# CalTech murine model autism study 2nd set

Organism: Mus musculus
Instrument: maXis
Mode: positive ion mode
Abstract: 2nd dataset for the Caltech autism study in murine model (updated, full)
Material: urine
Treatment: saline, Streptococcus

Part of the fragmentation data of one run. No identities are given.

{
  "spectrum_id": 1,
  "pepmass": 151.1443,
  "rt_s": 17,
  "mass": [76.0757,104.0510,128.0241,133.0301,135.0622,146.0256,151.1443],
  "rel": [1.00,0.05,0.10,0.11,0.05,0.07,1.00]
}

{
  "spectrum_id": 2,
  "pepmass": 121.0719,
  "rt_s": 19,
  "mass": [78.0662,79.0513,121.0714],
  "rel": [0.11,0.07,1.00]
}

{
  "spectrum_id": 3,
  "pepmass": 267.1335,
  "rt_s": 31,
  "mass": [90.9496,130.0851,136.0634,153.9974,174.0211,200.9399,209.0071,218.0278,232.9962,267.1351],
  "rel": [0.08,0.17,0.37,0.08,0.09,0.06,0.07,0.06,0.08,1.00]
}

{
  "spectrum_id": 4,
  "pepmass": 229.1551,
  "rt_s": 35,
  "mass": [136.9441,140.9899,142.0844,159.9698,168.0630,171.0405,181.9553,207.0162,219.0208,229.1546],
  "rel": [0.07,0.08,0.18,0.12,0.11,0.06,0.16,0.08,0.07,1.00]
}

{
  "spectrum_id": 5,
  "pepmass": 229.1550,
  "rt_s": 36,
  "mass": [142.0820,148.0206,149.0273,159.9714,168.0588,181.9523,182.0809,186.9547,214.0541,229.1555],
  "rel": [0.08,0.07,0.08,0.06,0.08,0.06,0.15,0.05,0.06,1.00]
}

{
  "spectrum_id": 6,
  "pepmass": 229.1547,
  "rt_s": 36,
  "mass": [114.9690,124.0770,125.0258,133.0349,168.0670,170.1025,181.9523,190.9554,206.0022,229.1553],
  "rel": [0.14,0.17,0.11,0.11,0.08,0.08,0.10,0.11,0.11,1.00]
}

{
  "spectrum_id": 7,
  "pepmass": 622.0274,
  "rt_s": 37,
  "mass": [287.9452,291.9427,371.9488,393.9602,448.0307,456.9996,513.4020,539.9991,558.0121,622.0276],
  "rel": [0.11,0.08,0.06,0.06,0.05,0.08,0.06,0.09,0.09,1.00]
}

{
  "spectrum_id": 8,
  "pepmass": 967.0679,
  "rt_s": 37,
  "mass": [384.1262,677.9805,724.8788,921.9430,922.0123,923.0152,924.0272],
  "rel": [0.05,0.06,0.06,0.18,1.00,0.21,0.04]
}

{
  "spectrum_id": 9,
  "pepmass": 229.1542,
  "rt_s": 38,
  "mass": [98.9726,118.9414,121.0723,145.9288,159.9684,168.0610,187.0516,204.9644,213.1499,229.1528],
  "rel": [0.06,0.18,0.08,0.07,0.08,0.14,0.07,0.12,0.08,1.00]
}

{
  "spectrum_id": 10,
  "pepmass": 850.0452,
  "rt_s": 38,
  "mass": [245.9393,337.9352,522.7568,543.9569,675.9815,807.9993,809.0029,850.0470],
  "rel": [0.07,0.07,0.04,0.06,0.10,1.00,0.12,0.32]
}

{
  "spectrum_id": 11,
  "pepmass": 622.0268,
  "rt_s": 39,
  "mass": [202.0629,225.9367,246.9159,247.9352,249.9355,291.9381,393.9796,540.0018,566.4731,622.0318],
  "rel": [0.07,0.09,0.07,0.08,0.07,0.10,0.08,0.12,0.07,1.00]
}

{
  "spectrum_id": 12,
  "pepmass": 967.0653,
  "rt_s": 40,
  "mass": [248.9128,306.8592,565.9647,677.9651,789.9870,921.8806,922.0123,922.8980,923.0126],
  "rel": [0.04,0.04,0.09,0.04,0.15,0.06,1.00,0.04,0.32]
}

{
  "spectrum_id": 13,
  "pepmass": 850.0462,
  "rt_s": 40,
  "mass": [191.0269,252.9870,359.9538,675.9770,694.0011,695.9712,808.0002,809.0116,850.0523],
  "rel": [0.04,0.04,0.04,0.07,0.10,0.05,1.00,0.19,0.23]
}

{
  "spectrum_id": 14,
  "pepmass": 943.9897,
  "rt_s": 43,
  "mass": [164.9181,166.0459,261.0723,451.4887,585.0931,629.9866,665.9652,685.9789,716.3122,943.9837],
  "rel": [0.15,0.16,0.13,0.40,0.16,0.15,0.14,0.13,0.16,1.00]
}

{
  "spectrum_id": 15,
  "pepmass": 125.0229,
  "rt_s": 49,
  "mass": [84.9608,97.0631,102.9697,125.0221],
  "rel": [0.06,0.07,0.23,1.00]
}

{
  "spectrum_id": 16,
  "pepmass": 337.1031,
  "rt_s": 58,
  "mass": [184.9540,208.0381,209.0301,229.0609,238.0458,279.1367,308.0128,308.9917,335.1260,337.1010],
  "rel": [0.15,0.12,0.12,0.15,0.11,0.16,0.12,0.11,0.17,1.00]
}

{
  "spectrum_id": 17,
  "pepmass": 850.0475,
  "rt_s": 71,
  "mass": [83.0194,154.0592,221.0811,646.7310,656.9662,698.7490,807.9995,809.0059,836.1933,850.0485],
  "rel": [0.07,0.06,0.06,0.06,0.06,0.06,1.00,0.24,0.09,0.26]
}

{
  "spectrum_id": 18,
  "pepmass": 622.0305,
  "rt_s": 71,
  "mass": [186.9705,227.9208,305.0819,349.9449,351.9706,477.9913,497.7605,516.8513,567.9379,622.0380],
  "rel": [0.11,0.14,0.07,0.07,0.09,0.12,0.07,0.07,0.07,1.00]
}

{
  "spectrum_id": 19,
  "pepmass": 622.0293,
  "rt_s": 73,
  "mass": [244.9703,268.9816,357.8869,365.1396,393.9758,535.0861,540.0056,566.6725,576.7972,622.0323],
  "rel": [0.08,0.08,0.08,0.07,0.08,0.08,0.13,0.09,0.09,1.00]
}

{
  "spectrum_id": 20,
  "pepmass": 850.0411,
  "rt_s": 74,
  "mass": [181.0864,675.8513,675.9805,693.9827,697.0059,739.9413,807.9313,808.0007,809.0124,850.0349],
  "rel": [0.05,0.06,0.13,0.04,0.07,0.04,0.15,1.00,0.14,0.13]
}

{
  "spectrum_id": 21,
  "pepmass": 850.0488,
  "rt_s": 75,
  "mass": [162.0535,175.9756,350.9671,471.9621,543.9692,564.9700,675.9778,808.0036,808.9992,850.0536],
  "rel": [0.05,0.10,0.06,0.05,0.07,0.08,0.07,1.00,0.13,0.18]
}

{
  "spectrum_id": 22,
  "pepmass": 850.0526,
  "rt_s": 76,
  "mass": [236.9601,256.9637,319.9293,388.9948,543.9644,675.9821,807.7867,808.0006,809.0097,850.0533],
  "rel": [0.06,0.06,0.06,0.06,0.08,0.14,0.07,1.00,0.20,0.56]
}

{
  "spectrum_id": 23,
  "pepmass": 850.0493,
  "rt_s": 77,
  "mass": [143.0537,175.9957,339.9337,544.9733,563.9712,675.9828,807.8041,808.0003,809.0024,850.0506],
  "rel": [0.05,0.05,0.05,0.05,0.05,0.13,0.06,1.00,0.20,0.22]
}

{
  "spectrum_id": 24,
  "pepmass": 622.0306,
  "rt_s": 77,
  "mass": [167.9350,223.9458,245.9283,246.9665,309.9619,352.9753,518.5192,540.0049,568.8988,622.0303],
  "rel": [0.06,0.06,0.07,0.05,0.14,0.06,0.06,0.10,0.06,1.00]
}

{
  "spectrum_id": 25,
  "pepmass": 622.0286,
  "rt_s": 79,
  "mass": [196.9137,204.9845,244.9043,287.0084,388.9526,411.9779,413.9742,477.9774,540.0053,622.0281],
  "rel": [0.07,0.07,0.06,0.07,0.09,0.12,0.06,0.08,0.27,1.00]
}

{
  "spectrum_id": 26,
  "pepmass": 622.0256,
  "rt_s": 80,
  "mass": [110.0666,188.9569,327.7897,333.9481,391.9790,393.9705,396.9434,475.9857,540.0085,622.0291],
  "rel": [0.06,0.06,0.06,0.10,0.06,0.07,0.07,0.07,0.08,1.00]
}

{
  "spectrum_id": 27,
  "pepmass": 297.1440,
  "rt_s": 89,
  "mass": [181.0627,190.9555,192.1001,204.9414,204.9847,210.1119,233.0355,250.9450,270.0272,297.1410],
  "rel": [0.10,0.10,0.15,0.09,0.12,0.09,0.10,0.10,0.10,1.00]
}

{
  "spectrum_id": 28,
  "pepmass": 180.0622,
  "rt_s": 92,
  "mass": [96.0418,124.0455,138.0413,139.9647,155.9770,157.9739,158.9460,163.0484,177.1677,180.0609],
  "rel": [0.11,0.15,0.13,0.21,0.20,0.51,0.12,0.12,0.14,1.00]
}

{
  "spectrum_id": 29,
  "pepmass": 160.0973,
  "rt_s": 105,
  "mass": [76.0383,83.0207,85.0633,90.9471,96.0203,113.9636,125.0020,131.9716,143.0126,144.0866],
  "rel": [1.00,0.10,0.82,0.15,0.11,0.25,0.18,0.43,0.12,0.20]
}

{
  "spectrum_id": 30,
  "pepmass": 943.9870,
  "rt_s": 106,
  "mass": [83.0219,193.9930,257.9817,321.2379,327.0448,329.9402,477.4346,720.8718,928.1623,943.9966],
  "rel": [0.08,0.09,0.18,0.09,0.11,0.09,0.13,0.09,0.10,1.00]
}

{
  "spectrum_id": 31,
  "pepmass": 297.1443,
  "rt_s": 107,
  "mass": [82.0648,90.9784,118.9935,192.1000,210.1041,211.1369,215.0492,218.8848,272.0354,297.1459],
  "rel": [0.06,0.11,0.06,0.32,0.08,0.05,0.07,0.06,0.10,1.00]
}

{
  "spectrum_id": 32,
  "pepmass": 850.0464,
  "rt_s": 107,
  "mass": [319.9367,359.9430,509.3893,655.9663,664.9701,675.9307,675.9866,807.9973,808.3307,850.0535],
  "rel": [0.13,0.11,0.14,0.11,0.10,0.10,0.18,1.00,0.10,0.41]
}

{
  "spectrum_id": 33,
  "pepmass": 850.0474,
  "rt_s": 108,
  "mass": [246.9209,325.0374,454.8538,539.9156,675.9205,696.0012,712.8880,807.9962,809.0153,850.0429],
  "rel": [0.11,0.09,0.08,0.07,0.10,0.10,0.09,1.00,0.37,0.57]
}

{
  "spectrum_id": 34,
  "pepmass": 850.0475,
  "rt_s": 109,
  "mass": [257.9834,470.9995,543.9681,561.9832,579.6853,637.0071,675.9747,807.9999,809.0066,850.0463],
  "rel": [0.08,0.08,0.09,0.07,0.07,0.08,0.09,1.00,0.25,0.34]
}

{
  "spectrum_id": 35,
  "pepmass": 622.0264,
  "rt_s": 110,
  "mass": [188.0556,227.9525,243.9404,257.9813,333.9331,336.9464,390.0321,540.0057,558.0167,622.0309],
  "rel": [0.06,0.06,0.06,0.12,0.06,0.10,0.06,0.10,0.06,1.00]
}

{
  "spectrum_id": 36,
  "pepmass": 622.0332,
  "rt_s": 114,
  "mass": [224.8479,269.9433,275.8993,287.9473,346.0469,475.9964,505.9155,540.0093,578.2455,622.0311],
  "rel": [0.06,0.05,0.06,0.11,0.05,0.08,0.05,0.13,0.05,1.00]
}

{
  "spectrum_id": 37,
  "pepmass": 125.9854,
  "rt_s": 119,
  "mass": [84.9600,102.9689,103.0081,120.0127,120.9811],
  "rel": [1.00,0.24,0.20,0.14,0.08]
}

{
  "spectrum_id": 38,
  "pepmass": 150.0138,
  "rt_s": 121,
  "mass": [99.0060,104.0077,114.9501,120.9840,122.0169,132.0050,135.0478,150.0159],
  "rel": [0.06,0.05,0.07,0.12,0.08,0.12,0.11,1.00]
}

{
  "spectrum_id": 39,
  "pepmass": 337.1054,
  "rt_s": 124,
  "mass": [86.0601,156.9826,188.0033,225.0270,242.9160,272.0843,287.9947,293.0954,335.2623,337.1068],
  "rel": [0.08,0.12,0.08,0.08,0.10,0.14,0.12,0.14,0.14,1.00]
}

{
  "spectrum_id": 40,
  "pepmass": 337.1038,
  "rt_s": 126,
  "mass": [132.0685,199.0386,208.0044,274.0066,276.0443,287.9922,290.0095,305.9939,312.9869,337.1030],
  "rel": [0.11,0.08,0.14,0.10,0.09,0.11,0.10,0.10,0.09,1.00]
}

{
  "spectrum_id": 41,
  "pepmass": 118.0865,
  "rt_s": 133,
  "mass": [117.7542,118.0068,118.0863,118.1240],
  "rel": [0.16,0.09,1.00,0.11]
}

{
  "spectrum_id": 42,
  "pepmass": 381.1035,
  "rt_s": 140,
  "mass": [105.0342,202.0479,203.0510,234.0593,255.0181,258.0407,295.1006,312.8400,319.2095,352.0955],
  "rel": [0.09,1.00,0.15,0.07,0.07,0.08,0.07,0.10,0.13,0.08]
}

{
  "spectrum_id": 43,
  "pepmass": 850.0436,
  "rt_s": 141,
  "mass": [224.0287,225.0332,439.0182,670.0292,675.9915,774.2327,807.9930,808.9958,815.1238,850.0347],
  "rel": [0.10,0.10,0.10,0.13,0.16,0.09,1.00,0.32,0.15,0.45]
}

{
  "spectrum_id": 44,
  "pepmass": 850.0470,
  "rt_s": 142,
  "mass": [246.9224,319.9325,451.9475,563.9714,675.9886,799.9684,807.9994,808.9869,816.1088,850.0364],
  "rel": [0.05,0.05,0.06,0.06,0.11,0.04,1.00,0.11,0.05,0.17]
}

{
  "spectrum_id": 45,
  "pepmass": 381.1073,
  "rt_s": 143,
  "mass": [199.0846,202.0468,203.0214,203.0514,204.0642,247.9854,285.0483,320.2110,334.8326,337.0438],
  "rel": [0.07,1.00,0.16,0.22,0.08,0.07,0.08,0.08,0.07,0.08]
}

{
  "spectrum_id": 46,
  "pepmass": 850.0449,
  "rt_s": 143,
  "mass": [224.0293,319.9312,359.9448,563.9849,675.5880,707.5148,789.9810,808.0018,809.0025,850.0494],
  "rel": [0.06,0.08,0.08,0.07,0.06,0.06,0.08,1.00,0.14,0.31]
}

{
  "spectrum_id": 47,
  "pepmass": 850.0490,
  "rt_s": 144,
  "mass": [258.0117,348.9065,431.9596,492.9676,563.9688,675.9825,744.8966,808.0020,809.0193,850.0457],
  "rel": [0.06,0.06,0.10,0.07,0.06,0.21,0.07,1.00,0.12,0.46]
}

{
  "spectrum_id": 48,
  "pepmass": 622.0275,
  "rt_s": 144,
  "mass": [245.9252,247.8998,291.9357,310.0620,323.9798,413.9737,431.0572,525.8862,540.4500,622.0334],
  "rel": [0.14,0.08,0.08,0.10,0.09,0.12,0.08,0.08,0.08,1.00]
}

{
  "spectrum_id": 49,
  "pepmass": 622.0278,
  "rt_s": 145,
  "mass": [226.9879,240.0090,247.9334,267.9404,321.8942,351.9609,517.5127,540.0060,616.8227,622.0299],
  "rel": [0.07,0.07,0.08,0.08,0.07,0.12,0.06,0.11,0.06,1.00]
}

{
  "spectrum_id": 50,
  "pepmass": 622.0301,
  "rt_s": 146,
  "mass": [226.9816,269.9297,287.9443,415.9637,416.0789,420.0492,502.5319,521.9187,540.0121,622.0275],
  "rel": [0.10,0.10,0.16,0.14,0.11,0.12,0.14,0.10,0.12,1.00]
}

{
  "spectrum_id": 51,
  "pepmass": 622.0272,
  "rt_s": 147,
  "mass": [211.0975,212.9762,248.9699,287.9465,477.9684,486.3146,487.7470,519.9582,609.4786,622.0278],
  "rel": [0.06,0.06,0.06,0.06,0.06,0.06,0.07,0.10,0.08,1.00]
}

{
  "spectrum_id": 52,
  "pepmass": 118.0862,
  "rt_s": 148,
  "mass": [115.4948,118.0852],
  "rel": [0.08,1.00]
}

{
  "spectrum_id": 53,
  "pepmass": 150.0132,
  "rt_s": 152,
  "mass": [84.9581,105.0139,105.0330,106.0376,130.9669,132.0075,132.9710,137.0343,148.0327,150.0139],
  "rel": [0.18,0.11,0.76,0.09,0.14,0.12,0.08,0.11,0.12,1.00]
}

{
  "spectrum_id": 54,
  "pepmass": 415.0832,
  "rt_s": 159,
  "mass": [118.0633,180.0107,208.0052,211.0520,226.0141,325.0667,326.0704,329.0380,343.0623,415.0811],
  "rel": [0.17,0.15,0.20,0.17,0.18,1.00,0.30,0.13,0.14,0.48]
}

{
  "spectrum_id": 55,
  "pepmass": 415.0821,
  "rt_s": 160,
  "mass": [150.9791,208.0072,210.0413,235.0527,254.0298,286.0483,325.0608,343.0721,413.0499,415.0858],
  "rel": [0.19,0.21,0.12,0.08,0.17,0.08,1.00,0.20,0.23,0.14]
}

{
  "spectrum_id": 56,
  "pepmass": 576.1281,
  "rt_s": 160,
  "mass": [174.0182,192.0357,210.0459,228.0526,236.0229,254.0337,310.0372,397.0735,415.0803,416.0874],
  "rel": [0.18,0.17,0.15,0.22,0.14,0.15,0.13,0.19,1.00,0.16]
}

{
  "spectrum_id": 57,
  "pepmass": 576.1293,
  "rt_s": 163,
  "mass": [180.0616,210.0424,228.0549,236.0203,254.0352,345.1166,397.0691,398.0760,415.0826,416.0826],
  "rel": [0.13,0.14,0.18,0.14,0.32,0.11,0.24,0.21,1.00,0.20]
}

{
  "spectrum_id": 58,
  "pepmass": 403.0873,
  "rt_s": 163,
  "mass": [105.0346,157.0146,176.1662,192.0326,195.0846,221.0540,224.0311,228.9050,337.9898,389.0197],
  "rel": [0.60,0.12,0.34,0.11,0.11,0.12,1.00,0.12,0.11,0.13]
}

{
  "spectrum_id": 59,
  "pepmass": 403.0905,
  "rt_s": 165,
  "mass": [105.0325,224.0296,225.0300,255.8889,342.9192,361.2318,383.0278,383.0868,390.0445,401.0703],
  "rel": [0.22,1.00,0.10,0.10,0.12,0.13,0.12,0.26,0.10,0.11]
}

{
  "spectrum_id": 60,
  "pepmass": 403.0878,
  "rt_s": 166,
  "mass": [105.0295,134.0567,162.0253,190.1649,203.0175,224.0287,242.0458,244.0108,353.1046,357.9909],
  "rel": [0.11,0.18,0.11,0.13,0.11,1.00,0.13,0.11,0.11,0.12]
}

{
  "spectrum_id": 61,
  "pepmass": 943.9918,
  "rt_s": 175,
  "mass": [321.0027,446.8074,491.7467,522.9763,637.8738,813.9839,839.8873,871.8384,884.7610,943.9919],
  "rel": [0.15,0.13,0.13,0.11,0.11,0.11,0.12,0.11,0.12,1.00]
}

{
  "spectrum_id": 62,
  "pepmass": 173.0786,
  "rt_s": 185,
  "mass": [97.0680,99.0029,115.0572,115.0758,132.0027,149.9108,150.0128,161.0026,170.0145,173.0784],
  "rel": [0.13,0.15,0.13,0.27,0.30,0.13,0.99,0.20,0.22,1.00]
}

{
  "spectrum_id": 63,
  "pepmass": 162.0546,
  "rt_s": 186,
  "mass": [77.0068,103.0407,119.0033,120.0290,136.0317,138.9559,139.9821,143.0680,149.9783,162.0537],
  "rel": [0.07,0.08,0.12,0.07,0.14,0.08,0.12,0.21,0.09,1.00]
}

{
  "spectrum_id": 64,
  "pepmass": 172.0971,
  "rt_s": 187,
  "mass": [84.9594,115.0766,126.0915,130.9681,148.0227,149.9389,150.0115,169.0268,169.0524,172.0942],
  "rel": [0.25,0.15,0.18,0.15,0.20,0.17,0.31,0.13,0.13,1.00]
}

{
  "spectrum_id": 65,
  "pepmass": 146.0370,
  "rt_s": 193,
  "mass": [91.0467,119.0518,122.0196,124.0144,141.9829,144.0474],
  "rel": [0.52,0.93,0.59,0.77,0.32,1.00]
}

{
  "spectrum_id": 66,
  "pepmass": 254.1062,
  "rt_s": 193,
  "mass": [76.0394,91.0539,132.0780,137.0615,162.0243,179.0717,194.0796,195.0851,200.0653,208.0995],
  "rel": [0.13,0.30,0.06,0.13,0.09,0.15,1.00,0.14,0.06,0.07]
}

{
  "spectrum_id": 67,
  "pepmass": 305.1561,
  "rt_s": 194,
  "mass": [76.0285,169.1239,172.0830,177.9951,199.0504,200.1207,224.0907,226.1056,289.0314,300.0388],
  "rel": [0.74,1.00,0.94,0.85,0.82,0.88,0.85,0.97,1.00,0.76]
}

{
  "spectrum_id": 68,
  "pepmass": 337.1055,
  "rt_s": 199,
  "mass": [83.0234,162.0454,162.0621,180.0503,204.9585,245.1263,254.0107,277.0446,299.1577,337.1021],
  "rel": [0.13,0.13,0.13,0.13,0.14,0.18,0.20,0.12,0.12,1.00]
}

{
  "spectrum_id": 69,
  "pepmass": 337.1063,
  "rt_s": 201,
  "mass": [119.0840,135.0921,138.9359,158.9656,163.0402,213.0268,259.9779,273.9340,313.8591,337.1060],
  "rel": [0.16,0.13,0.13,0.13,0.14,0.15,0.13,0.14,0.16,1.00]
}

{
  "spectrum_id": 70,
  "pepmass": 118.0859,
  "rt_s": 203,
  "mass": [108.0134,118.0871],
  "rel": [0.08,1.00]
}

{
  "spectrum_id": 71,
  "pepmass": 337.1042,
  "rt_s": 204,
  "mass": [86.0675,199.0278,214.0405,243.1324,248.0474,253.1656,255.0167,285.1902,293.0560,337.1010],
  "rel": [0.14,0.11,0.14,0.11,0.13,0.11,0.12,0.16,0.12,1.00]
}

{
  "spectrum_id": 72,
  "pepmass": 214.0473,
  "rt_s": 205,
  "mass": [84.9597,93.0685,102.9693,125.9861,143.9950,162.0086,167.0341,167.1537,173.0617,214.0442],
  "rel": [0.12,0.16,0.15,0.16,0.14,0.11,0.10,0.14,0.13,1.00]
}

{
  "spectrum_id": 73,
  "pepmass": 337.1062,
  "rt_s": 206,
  "mass": [120.0788,162.0517,188.0371,194.8673,237.0072,248.0234,277.9162,290.0507,335.0667,337.1028],
  "rel": [0.07,0.11,0.08,0.08,0.10,0.13,0.07,0.08,0.07,1.00]
}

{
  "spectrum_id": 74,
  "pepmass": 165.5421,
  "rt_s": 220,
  "mass": [123.0360,130.0660,141.0404,145.0306,147.0311,154.0365,155.0411,162.0087,163.0104,163.0407],
  "rel": [0.09,0.29,0.09,0.08,0.08,0.33,0.11,0.14,0.08,1.00]
}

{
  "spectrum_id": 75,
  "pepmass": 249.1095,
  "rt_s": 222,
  "mass": [130.0620,133.9719,170.0299,171.0042,191.7928,192.0703,213.1010,226.1422,233.0919,249.1079],
  "rel": [0.08,0.10,0.05,0.05,0.05,0.06,0.05,0.05,0.05,1.00]
}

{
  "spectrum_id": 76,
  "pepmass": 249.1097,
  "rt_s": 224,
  "mass": [142.9768,149.0376,157.0804,170.0844,176.0761,195.0305,204.0961,217.1320,220.0969,249.1077],
  "rel": [0.09,0.14,0.11,0.14,0.11,0.11,0.09,0.09,0.15,1.00]
}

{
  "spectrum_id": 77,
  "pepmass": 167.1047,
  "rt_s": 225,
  "mass": [84.9592,99.0790,113.9855,120.9743,125.9874,144.0009,145.0547,151.0942,162.0064,167.1026],
  "rel": [0.14,0.24,0.13,0.16,0.20,0.29,0.22,0.17,0.32,1.00]
}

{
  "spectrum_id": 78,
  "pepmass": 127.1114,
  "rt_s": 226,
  "mass": [84.9629,90.9474,127.1115],
  "rel": [0.09,0.11,1.00]
}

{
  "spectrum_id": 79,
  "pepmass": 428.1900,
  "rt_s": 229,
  "mass": [248.1242,255.0652,256.0662,428.1914],
  "rel": [0.09,1.00,0.07,0.22]
}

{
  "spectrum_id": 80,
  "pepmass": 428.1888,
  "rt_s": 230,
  "mass": [227.0690,249.1520,255.0651,256.0721,428.1858],
  "rel": [0.04,0.04,1.00,0.08,0.14]
}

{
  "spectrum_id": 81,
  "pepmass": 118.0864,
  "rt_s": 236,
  "mass": [116.9675,118.0845,118.1202],
  "rel": [0.12,1.00,0.05]
}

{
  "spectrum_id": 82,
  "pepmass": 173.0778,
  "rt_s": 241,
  "mass": [84.0803,114.1007,122.0129,126.9886,132.0003,145.0664,149.9364,150.0139,154.1256,173.0774],
  "rel": [0.12,0.11,0.14,0.12,0.17,0.16,0.10,0.63,0.10,1.00]
}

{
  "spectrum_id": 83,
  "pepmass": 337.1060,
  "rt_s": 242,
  "mass": [83.0246,161.0954,166.0240,171.0859,209.1171,248.8508,264.0836,277.1093,330.1383,337.1028],
  "rel": [0.10,0.09,0.11,0.09,0.10,0.10,0.10,0.10,0.11,1.00]
}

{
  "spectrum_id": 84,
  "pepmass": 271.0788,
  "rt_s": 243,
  "mass": [105.0310,155.0172,171.0497,172.9576,181.0829,256.0280,266.9047,266.9949,269.1853,271.0782],
  "rel": [0.07,0.05,0.06,0.07,0.05,0.05,0.05,0.05,0.05,1.00]
}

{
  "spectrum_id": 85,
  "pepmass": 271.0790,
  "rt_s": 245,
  "mass": [95.0832,121.0615,131.0817,177.1192,179.0249,221.0345,226.0513,233.0124,260.1709,271.0789],
  "rel": [0.06,0.09,0.06,0.08,0.06,0.06,0.06,0.06,0.06,1.00]
}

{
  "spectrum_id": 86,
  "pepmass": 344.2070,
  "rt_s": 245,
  "mass": [95.0854,159.0297,165.0900,183.0920,205.0915,239.1258,265.0795,325.0554,326.0208,344.2041],
  "rel": [0.10,0.08,0.09,0.09,0.08,0.12,0.10,0.13,0.08,1.00]
}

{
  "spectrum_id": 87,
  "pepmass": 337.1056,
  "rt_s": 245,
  "mass": [86.0584,130.9990,142.0161,178.0347,219.0163,244.0994,250.9510,320.2155,321.1852,337.1095],
  "rel": [0.12,0.12,0.12,0.13,0.11,0.14,0.11,0.16,0.11,1.00]
}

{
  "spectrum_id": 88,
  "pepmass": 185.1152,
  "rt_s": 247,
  "mass": [111.0692,142.9598,144.9937,151.0676,160.9945,162.0501,163.0045,164.1181,168.9813,185.1156],
  "rel": [0.11,0.09,0.08,0.07,0.09,0.10,0.07,0.11,0.07,1.00]
}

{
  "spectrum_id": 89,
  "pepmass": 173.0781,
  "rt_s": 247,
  "mass": [84.9583,122.0190,131.0136,132.0041,149.0559,150.0133,152.9587,155.1078,158.0547,173.0786],
  "rel": [0.09,0.10,0.19,0.50,0.10,0.83,0.14,0.11,0.10,1.00]
}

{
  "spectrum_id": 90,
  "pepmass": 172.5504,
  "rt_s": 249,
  "mass": [81.0327,103.0531,113.9648,131.0481,131.9740,132.0009,132.0468,135.0078,150.0132,161.0271],
  "rel": [0.08,0.13,0.11,1.00,0.21,0.24,0.14,0.14,0.41,0.11]
}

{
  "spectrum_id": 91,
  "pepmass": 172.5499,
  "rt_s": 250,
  "mass": [103.0542,105.0365,113.9823,131.0498,131.9721,150.0139,152.0361,160.0638,161.0423,168.0166],
  "rel": [0.19,0.11,0.12,1.00,0.40,0.51,0.12,0.12,0.21,0.12]
}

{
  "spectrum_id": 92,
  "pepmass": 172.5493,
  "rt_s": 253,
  "mass": [97.0637,113.0979,131.0450,131.9955,138.0426,142.9882,148.0183,150.0145,156.1100,158.9331],
  "rel": [0.12,0.18,0.14,0.16,0.16,0.13,0.16,1.00,0.14,0.13]
}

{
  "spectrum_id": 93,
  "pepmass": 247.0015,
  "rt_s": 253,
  "mass": [115.0586,116.0573,167.0472,168.0519,170.0627,171.0651,187.1079,227.2564,244.0953,246.9998],
  "rel": [0.07,0.16,0.15,0.10,0.25,0.08,0.14,0.10,0.11,1.00]
}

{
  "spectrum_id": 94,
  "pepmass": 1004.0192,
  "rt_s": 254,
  "mass": [247.0006,426.1939,579.2006,736.9569,798.5079,943.8693,943.9967,944.1208,945.0007,975.1039],
  "rel": [0.19,0.08,0.10,0.09,0.08,0.08,1.00,0.08,0.26,0.07]
}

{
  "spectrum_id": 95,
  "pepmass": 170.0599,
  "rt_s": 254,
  "mass": [86.9633,115.0551,130.0107,142.0672,150.9876,151.1043,152.9501,158.0335,158.9643,170.0604],
  "rel": [0.09,0.16,0.08,0.21,0.09,0.11,0.11,0.09,0.08,1.00]
}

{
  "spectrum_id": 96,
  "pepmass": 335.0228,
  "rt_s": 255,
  "mass": [181.0649,199.0767,227.0694,250.0204,255.0652,256.0701,257.0763,291.0327,298.2096,335.0229],
  "rel": [0.06,0.10,0.05,0.05,1.00,0.18,0.04,0.05,0.04,0.30]
}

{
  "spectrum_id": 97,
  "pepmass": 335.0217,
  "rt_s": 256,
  "mass": [121.0372,149.0381,159.0840,199.0730,255.0645,256.0699,333.1662,335.0173],
  "rel": [0.04,0.05,0.04,0.07,1.00,0.18,0.05,0.20]
}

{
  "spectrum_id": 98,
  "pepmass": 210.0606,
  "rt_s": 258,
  "mass": [93.0688,98.9724,117.9938,134.9991,135.0457,164.1205,165.0504,165.0890,187.0443,196.0504],
  "rel": [0.17,0.29,0.17,0.15,0.23,0.16,0.15,0.23,0.31,1.00]
}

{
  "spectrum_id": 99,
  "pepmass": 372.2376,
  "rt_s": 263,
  "mass": [85.0295,99.0447,125.0934,144.0435,149.0584,219.1494,273.1142,324.0092,370.1407,372.2389],
  "rel": [0.08,0.12,0.11,0.09,0.08,0.10,0.09,0.09,0.15,1.00]
}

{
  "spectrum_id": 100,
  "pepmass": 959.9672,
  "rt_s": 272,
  "mass": [287.0481,394.9672,404.4952,594.4598,717.0698,799.7503,814.9560,869.5277,896.9170,959.9657],
  "rel": [0.13,0.11,0.13,0.13,0.12,0.17,0.11,0.12,0.11,1.00]
}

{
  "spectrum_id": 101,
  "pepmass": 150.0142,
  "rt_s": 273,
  "mass": [121.0293,122.0158,132.0052,146.0293,148.1132,150.0154],
  "rel": [0.08,0.13,0.10,0.12,0.05,1.00]
}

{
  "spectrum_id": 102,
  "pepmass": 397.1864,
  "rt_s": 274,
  "mass": [203.0564,210.9254,233.1128,235.1353,298.1497,317.1801,321.8617,337.1069,393.0697,397.1831],
  "rel": [0.07,0.08,0.08,0.07,0.08,0.07,0.10,0.16,0.10,1.00]
}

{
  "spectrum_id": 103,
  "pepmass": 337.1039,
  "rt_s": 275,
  "mass": [123.0430,123.0871,162.0244,237.1034,319.1646,331.2189,335.0247,335.1467,335.2373,337.1058],
  "rel": [0.14,0.11,0.09,0.12,0.09,0.10,0.12,0.09,0.09,1.00]
}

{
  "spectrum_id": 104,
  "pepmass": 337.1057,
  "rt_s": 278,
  "mass": [130.0556,155.0758,187.1190,201.0295,203.0349,235.0726,243.0919,273.0475,335.1877,335.2182],
  "rel": [0.45,0.53,0.58,0.53,0.56,0.52,1.00,0.47,0.58,0.67]
}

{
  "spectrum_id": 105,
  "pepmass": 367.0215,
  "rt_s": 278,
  "mass": [109.0654,133.0667,235.0924,266.0928,287.0444,287.0703,288.0685,289.0992,365.1294,367.0260],
  "rel": [0.13,0.13,0.15,0.14,0.31,0.68,0.21,0.20,0.24,1.00]
}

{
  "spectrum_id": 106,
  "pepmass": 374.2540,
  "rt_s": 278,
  "mass": [123.0414,135.1182,166.1383,171.1373,229.1396,303.0945,318.0973,369.0269,372.2375,374.2525],
  "rel": [0.03,0.07,0.04,0.04,0.04,0.03,0.03,0.03,0.03,1.00]
}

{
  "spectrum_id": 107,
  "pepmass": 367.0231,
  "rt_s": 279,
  "mass": [178.0481,207.8804,219.0101,287.0649,291.2016,296.0342,296.2600,300.9149,323.1708,367.0236],
  "rel": [0.07,0.06,0.09,0.16,0.07,0.07,0.09,0.06,0.11,1.00]
}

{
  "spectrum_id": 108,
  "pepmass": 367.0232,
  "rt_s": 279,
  "mass": [83.0501,123.0687,201.1322,219.0041,259.1287,285.0763,351.0163,365.1439,365.2312,367.0195],
  "rel": [0.12,0.13,0.15,0.12,0.12,0.18,0.13,0.17,0.12,1.00]
}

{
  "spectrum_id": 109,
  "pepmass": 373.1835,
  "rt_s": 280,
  "mass": [83.0876,85.1001,148.9649,159.9703,232.7712,292.9219,308.8877,314.0655,371.2013,373.1812],
  "rel": [0.04,0.04,0.04,0.05,0.05,0.05,0.06,0.05,0.06,1.00]
}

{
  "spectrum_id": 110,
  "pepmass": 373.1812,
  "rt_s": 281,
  "mass": [86.0972,140.0698,141.0754,158.8488,174.0067,200.9982,235.0603,335.1121,371.0815,373.1833],
  "rel": [0.10,0.12,0.09,0.10,0.12,0.10,0.10,0.12,0.11,1.00]
}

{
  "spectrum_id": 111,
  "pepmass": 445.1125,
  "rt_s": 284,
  "mass": [226.0596,254.0620,269.0806,270.0840,379.0166,445.1130],
  "rel": [0.04,0.04,1.00,0.17,0.08,0.38]
}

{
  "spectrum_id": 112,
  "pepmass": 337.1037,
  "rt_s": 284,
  "mass": [156.0069,157.0153,178.9667,196.0808,197.0800,220.9921,233.0788,308.0492,335.0049,337.1033],
  "rel": [0.13,0.17,0.16,0.16,0.13,0.13,0.15,0.15,0.17,1.00]
}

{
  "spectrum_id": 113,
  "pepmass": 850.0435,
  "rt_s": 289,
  "mass": [333.0536,405.0029,543.9637,675.7515,675.9857,691.0403,693.0571,702.9033,808.0074,809.0038],
  "rel": [0.06,0.08,0.08,0.07,0.14,0.07,0.06,0.07,1.00,0.27]
}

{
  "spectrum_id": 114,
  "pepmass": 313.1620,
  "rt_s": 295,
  "mass": [92.0499,112.0367,150.0621,156.0777,249.2695,264.9132,303.1248,311.0823,311.1434,313.1647],
  "rel": [0.18,0.11,0.12,0.16,0.12,0.11,0.11,0.22,0.11,1.00]
}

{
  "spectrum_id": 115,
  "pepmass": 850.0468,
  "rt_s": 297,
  "mass": [201.1273,411.0117,411.9370,537.1348,675.9810,802.0502,808.0001,809.0001,810.0137,850.0571],
  "rel": [0.05,0.06,0.05,0.06,0.08,0.07,1.00,0.25,0.06,0.39]
}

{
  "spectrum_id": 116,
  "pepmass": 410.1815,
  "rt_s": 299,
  "mass": [153.1280,190.0835,206.0762,218.1178,234.1495,235.1475,265.0748,272.9409,310.9157,410.1782],
  "rel": [0.11,0.09,0.09,0.11,0.67,0.12,0.08,0.08,0.09,1.00]
}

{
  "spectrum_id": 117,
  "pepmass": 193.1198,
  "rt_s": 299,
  "mass": [117.9964,121.0653,135.0434,146.0643,156.9557,168.9450,171.9170,177.0124,188.9688,193.1230],
  "rel": [0.09,0.13,0.08,0.09,0.14,0.10,0.07,0.15,0.06,1.00]
}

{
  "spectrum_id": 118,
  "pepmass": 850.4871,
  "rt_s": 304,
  "mass": [86.0959,185.1655,201.1238,213.1607,247.1278,604.8377,675.9808,808.0062,809.0146,850.4829],
  "rel": [0.19,0.11,0.16,0.24,0.13,0.11,0.18,1.00,0.20,0.86]
}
